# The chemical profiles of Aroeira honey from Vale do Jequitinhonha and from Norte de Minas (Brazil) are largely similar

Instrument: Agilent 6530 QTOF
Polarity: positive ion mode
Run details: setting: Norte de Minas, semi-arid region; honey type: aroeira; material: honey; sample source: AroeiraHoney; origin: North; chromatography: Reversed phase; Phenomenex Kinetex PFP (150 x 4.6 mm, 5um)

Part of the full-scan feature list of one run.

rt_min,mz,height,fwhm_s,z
2.82,233.063,4.9e4,6,1
2.82,174.969,5.2e3,18,-
2.82,125.071,4.8e3,7,-
2.82,319.100,4.8e3,15,-
2.83,111.046,7.6e3,7,-
2.84,395.115,1.0e4,9,1
2.85,440.176,5.4e3,13,-
2.86,217.068,8.3e3,15,-
2.87,541.174,8.2e3,11,1
2.87,363.090,7.8e3,10,1
2.87,435.057,7.7e3,22,-
2.89,379.121,3.0e4,17,1
2.90,108.045,8.3e3,9,-
2.90,270.967,5.6e3,27,-
2.93,291.105,9.9e3,8,1
2.96,144.102,8.2e3,6,1
2.97,345.079,1.3e4,7,1
2.97,149.023,6.0e4,5,1
2.97,301.141,2.8e4,3,1
2.97,106.065,7.5e3,3,-
2.99,289.090,1.4e4,19,1
3.00,335.095,9.9e3,5,1
3.01,317.086,5.3e3,7,-
3.03,317.121,1.7e4,5,1
3.05,275.074,7.5e3,21,-
3.08,407.116,4.7e3,6,-
3.10,130.086,7.1e3,5,1
3.11,136.062,4.1e4,4,1
3.11,119.036,4.8e3,5,-
3.12,245.064,9.9e3,4,1
3.13,216.123,1.6e4,11,1
3.13,234.135,6.8e3,9,1
3.13,262.129,1.6e5,9,1
3.13,280.139,2.6e4,10,1
3.14,244.118,1.1e4,10,-
3.14,106.065,7.1e3,4,1
3.16,123.055,6.5e3,4,-
3.19,218.139,6.4e3,5,-
3.19,124.039,4.6e3,4,1
3.27,144.102,1.5e4,4,1
3.34,106.066,8.0e3,4,1
3.35,245.064,1.8e4,3,1
3.36,128.071,1.9e4,3,-
3.36,124.040,5.5e3,3,-
3.37,218.139,1.0e5,3,1
3.37,236.150,2.7e4,3,1
3.37,294.101,1.1e4,3,1
3.37,407.116,1.0e4,4,-
3.37,393.137,6.9e3,3,-
3.37,261.095,6.3e3,3,-
3.37,442.192,5.5e3,3,1
3.37,398.201,5.1e3,3,-
3.38,314.085,2.0e4,3,-
3.38,110.061,9.6e3,2,-
3.38,160.134,8.7e3,3,1
3.38,383.145,8.6e3,2,1
3.38,363.091,8.2e3,3,1
3.38,238.072,7.2e3,3,-
3.38,329.085,6.6e3,5,1
3.38,130.051,5.6e3,2,-
3.38,256.081,5.1e3,3,-
3.39,338.124,4.8e4,4,1
3.45,116.071,6.0e3,5,-
3.47,106.066,7.6e3,3,1
3.48,301.142,4.1e4,3,1
3.56,413.267,7.8e3,160,-
3.68,106.066,7.5e3,3,1
3.86,338.124,2.1e4,25,1
3.88,106.066,8.2e3,3,1
3.89,149.024,7.1e4,5,1
3.89,301.142,4.0e4,4,1
3.89,922.010,2.2e4,10,1
3.91,275.111,7.1e3,11,1
4.24,275.111,6.0e3,10,-
4.27,136.062,2.1e4,11,-
4.27,268.105,1.2e4,11,1
4.30,106.066,7.2e3,3,1
4.32,118.920,4.9e3,190,-
4.44,106.066,5.6e3,3,-
4.54,121.051,1.0e4,95,-
4.59,106.065,5.4e3,7,1
4.67,268.105,1.5e4,8,-
4.68,136.062,2.5e4,8,1
4.74,136.931,6.4e3,191,-
4.75,116.976,5.1e3,174,-
4.81,326.124,5.5e4,26,1
4.86,146.060,3.1e4,8,1
4.88,344.135,2.2e4,28,-
4.97,106.066,5.7e3,4,-
4.99,121.059,7.9e3,6,1
5.00,136.076,9.7e4,8,1
5.00,123.044,6.1e4,8,1
5.00,165.055,2.6e4,8,1
5.00,119.049,2.4e4,8,1
5.00,147.044,1.5e4,8,-
5.00,182.082,6.6e3,8,1
5.09,277.148,5.4e3,21,-
5.11,294.155,8.9e3,38,-
5.13,276.145,3.4e4,37,-
5.16,275.111,5.2e3,12,-
5.18,106.065,5.3e3,11,-
5.28,121.051,9.6e3,34,-
5.43,146.060,4.6e4,6,1
5.47,338.124,1.9e4,6,1
5.55,383.146,1.0e4,7,1
5.56,152.057,6.7e3,6,1
5.56,137.046,6.0e3,6,-
5.62,162.103,6.9e3,5,1
5.62,121.063,1.5e4,3,1
5.65,275.111,1.1e4,6,-
5.69,146.060,6.4e3,5,1
5.72,174.055,3.1e4,6,1
5.77,383.146,5.5e3,5,-
5.78,250.165,1.4e4,25,1
5.79,232.155,3.4e4,26,1
5.84,140.071,6.2e3,5,-
5.84,106.066,5.7e3,3,-
5.85,922.010,1.5e4,21,-
5.85,131.930,5.1e3,192,-
5.94,160.076,5.4e3,5,-
5.97,121.051,9.7e3,41,1
5.99,106.065,5.4e3,17,-
6.25,310.129,9.2e4,5,1
6.25,292.118,3.2e4,5,1
6.26,264.124,6.4e3,6,-
6.27,132.081,5.5e3,5,-
6.28,160.076,1.1e5,4,1
6.28,130.066,8.7e3,4,1
6.37,174.149,5.7e5,5,1
6.37,409.197,5.4e3,4,1
6.52,372.104,5.9e3,11,1
6.53,178.086,1.5e4,12,-
6.54,310.131,1.1e6,15,1
6.54,328.140,3.5e5,14,1
6.54,264.124,5.6e4,14,1
6.54,282.134,2.2e4,14,-
6.55,132.081,1.3e4,13,1
6.55,161.068,9.6e3,13,-
6.56,292.118,7.4e4,14,1
6.61,350.122,2.4e5,10,1
6.61,490.192,5.9e4,8,1
6.61,472.181,2.0e4,9,1
6.61,105.045,1.6e4,5,1
6.61,531.166,7.8e3,5,1
6.62,103.055,5.1e5,5,1
6.62,121.084,4.3e5,5,1
6.62,107.050,2.0e5,5,1
6.62,166.086,1.1e5,6,1
6.62,131.049,1.0e5,6,1
6.62,149.060,2.9e4,6,1
6.62,105.070,2.6e4,6,-
6.62,512.174,2.5e4,6,1
6.62,119.073,2.4e4,5,-
6.62,369.112,1.3e4,5,1
6.62,118.065,1.2e4,6,-
6.62,534.190,7.6e3,4,1
6.62,210.050,6.7e3,5,1
6.62,148.076,4.8e3,4,-
6.62,332.111,4.7e3,9,-
6.63,120.088,1.2e6,4,-
6.63,366.094,1.5e4,12,-
6.63,204.034,8.6e3,7,1
6.64,102.047,5.2e3,5,-
6.68,302.114,6.2e3,4,-
6.75,189.066,7.4e3,4,-
6.76,389.179,7.3e3,4,1
6.77,446.202,6.0e3,6,1
6.84,302.114,3.9e4,3,1
6.84,320.125,2.0e4,4,1
6.84,303.116,6.8e3,5,1
6.84,110.071,5.7e3,7,-
6.84,242.944,5.5e3,561,-
6.87,132.044,5.2e3,6,1
6.88,175.087,7.5e3,12,-
6.88,298.130,5.4e3,5,-
6.89,266.139,6.4e4,5,1
6.89,284.150,2.4e4,5,1
6.89,280.118,1.5e4,7,1
6.90,105.070,4.8e3,5,-
6.93,160.076,6.0e3,4,-
6.95,389.178,1.7e4,4,1
7.04,203.053,5.8e3,112,-
7.07,335.124,1.2e4,4,1
7.07,121.051,8.3e3,25,-
7.08,136.931,5.4e3,130,-
7.09,178.087,8.3e3,5,-
7.13,103.055,1.4e4,5,1
7.14,105.070,2.3e5,4,1
7.15,122.097,3.0e4,5,1
7.16,331.129,5.7e3,4,1
7.17,446.202,5.8e3,14,-
7.20,284.150,7.8e4,19,1
7.23,266.139,1.7e5,19,1
7.25,227.126,1.8e4,5,1
7.28,148.076,1.0e4,4,1
7.33,125.040,2.1e4,5,1
7.33,170.082,1.6e4,5,1
7.33,118.065,1.4e4,4,1
7.33,184.077,6.6e3,4,1
7.33,124.076,5.6e3,4,-
